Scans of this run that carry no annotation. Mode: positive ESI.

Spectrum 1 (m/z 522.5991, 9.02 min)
381.3358:11 522.5976:100

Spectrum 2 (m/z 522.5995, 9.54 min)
522.5981:100

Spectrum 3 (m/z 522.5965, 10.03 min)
381.3277:2 522.5981:100

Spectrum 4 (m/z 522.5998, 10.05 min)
270.3088:2 381.3332:2 522.5973:100

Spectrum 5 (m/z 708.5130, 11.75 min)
383.1391:4 439.2035:11 495.2656:74 496.2733:25 497.2712:4 551.3284:100 552.3334:34 553.3406:6 607.3916:94 608.3945:44 609.3958:10 663.3306:6 663.4546:100 664.4547:47 665.4647:10 708.5082:4

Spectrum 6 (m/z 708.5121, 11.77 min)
383.1431:2 439.2036:12 440.2047:5 495.2654:76 496.2679:27 497.2713:3 551.3267:100 552.2525:2 552.3320:32 553.3366:7 607.3903:86 608.3934:39 609.3983:6 663.4511:83 664.4592:37 665.4583:11 666.4639:2 708.5084:5

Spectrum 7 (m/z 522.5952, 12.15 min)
381.3312:5 520.3574:3 522.5970:100

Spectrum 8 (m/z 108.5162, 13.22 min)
57.9366:100 97.0065:90 102.9531:41 106.0133:76

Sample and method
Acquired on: maXis
Study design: Untargeted LC-MS/MS metabolomics of a wide range of fruit, vegetable and other plant foods extracted with ethanol, as part of the Global FoodOmics project. Runs are single food items, with solvent blanks and standard mixes; no treatment comparison is intended.
Method: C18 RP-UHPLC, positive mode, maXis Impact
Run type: blank
Dataset: GFOP - Food - Plate20 fruit/veg
